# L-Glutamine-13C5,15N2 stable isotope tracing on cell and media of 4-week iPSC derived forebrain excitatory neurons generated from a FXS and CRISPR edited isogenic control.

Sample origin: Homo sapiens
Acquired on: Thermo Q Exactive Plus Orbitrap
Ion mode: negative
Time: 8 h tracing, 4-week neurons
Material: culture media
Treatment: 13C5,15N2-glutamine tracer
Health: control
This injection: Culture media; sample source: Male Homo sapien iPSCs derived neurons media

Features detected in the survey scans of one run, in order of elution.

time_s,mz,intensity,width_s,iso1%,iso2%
507,185.082,9.9e4,14,-,-
507,489.143,9.1e4,15,-,-
508,133.060,3.0e5,14,-,-
508,105.059,2.2e5,21,-,-
508,96.992,1.2e5,23,-,-
508,97.045,8.5e4,16,-,-
510,95.960,3.8e5,14,-,-
510,135.039,3.3e5,8,-,-
510,89.042,3.1e5,10,-,-
510,75.020,2.6e5,18,-,-
510,105.031,1.9e5,17,-,-
510,180.054,1.3e5,21,-,-
510,119.016,8.4e4,8,-,-
511,107.065,5.7e5,23,-,-
511,174.023,3.9e5,11,-,-
511,174.113,3.5e5,10,-,-
511,174.058,2.4e5,8,-,-
511,159.029,1.7e5,24,-,-
511,90.046,1.2e5,10,-,-
511,264.109,8.4e4,14,-,-
511,88.003,8.2e4,23,-,-
513,105.065,7.5e5,21,-,-
513,104.061,5.4e5,10,-,-
513,121.028,5.1e5,53,-,-
513,143.107,3.9e5,104,-,-
513,123.901,1.5e5,56,-,-
513,108.041,9.8e4,14,-,-
513,117.074,8.9e4,17,-,-
514,135.033,3.8e5,8,-,-
514,106.062,3.0e5,20,-,-
514,115.015,2.2e5,13,-,-
514,153.066,1.7e5,30,-,-
514,157.033,1.5e5,24,-,-
514,243.045,1.2e5,6,-,-
514,156.066,1.1e5,66,-,-
514,173.044,9.8e4,7,-,-
514,123.992,9.0e4,13,-,-
514,397.115,1.8e5,13,25,3
515,131.038,3.6e5,14,-,-
515,71.012,1.9e5,7,-,-
515,157.086,1.8e5,146,-,-
515,181.057,1.7e5,20,-,-
515,329.112,1.5e5,14,-,-
515,113.043,1.1e5,20,-,-
517,95.960,8.0e5,7,-,-
517,116.006,1.6e5,17,-,-
517,72.008,1.5e5,11,-,-
517,118.032,1.0e5,14,-,-
518,152.011,7.4e5,14,-,-
518,135.039,5.2e5,8,-,-
518,280.036,4.4e5,11,-,-
518,226.048,1.2e5,11,-,-
518,196.022,9.6e4,17,-,-
518,215.009,8.8e4,46,-,-
518,427.125,9.3e4,11,10,-
520,118.040,5.7e5,6,-,-
520,120.056,5.1e5,6,-,-
520,157.051,5.1e5,6,-,-
520,136.050,5.0e5,6,-,-
520,163.061,5.0e5,6,-,-
520,228.064,4.7e5,16,-,-
520,92.024,4.6e5,6,-,-
520,121.051,4.6e5,6,-,-
520,171.067,3.8e5,6,-,-
520,105.045,3.7e5,6,-,-
520,159.066,3.4e5,6,-,-
520,147.067,3.3e5,6,-,-
520,124.050,3.3e5,6,-,-
520,86.023,3.3e5,45,-,-
520,90.008,3.2e5,6,-,-
520,150.066,2.8e5,6,-,-
520,110.035,2.7e5,6,-,-
520,149.046,2.5e5,6,-,-
520,95.024,2.5e5,10,-,-
520,111.055,2.4e5,7,-,-
520,137.035,2.3e5,6,-,-
520,125.035,2.3e5,6,-,-
520,138.066,2.1e5,6,-,-
520,135.055,2.0e5,6,-,-
520,146.036,1.9e5,7,-,-
520,113.034,1.7e5,11,-,-
520,96.008,1.3e5,14,-,-
520,116.025,1.1e5,7,-,-
520,243.075,1.1e5,13,-,-
520,173.082,1.0e5,9,-,-
520,225.089,1.0e5,4,-,-
520,228.089,1.0e5,3,-,-
520,193.071,9.4e4,46,-,-
520,98.973,9.3e4,13,-,-
520,151.050,9.3e4,10,-,-
520,241.084,8.8e4,4,-,-
520,98.035,8.8e4,20,-,-
520,164.115,8.8e4,46,-,-
520,127.050,8.7e4,32,-,-
521,135.033,7.3e5,4,-,-
521,143.053,8.6e4,20,-,-
522,174.024,1.4e5,6,-,-
522,161.058,1.1e5,16,-,-
524,135.039,8.0e5,6,-,-
524,91.049,4.7e5,20,-,-
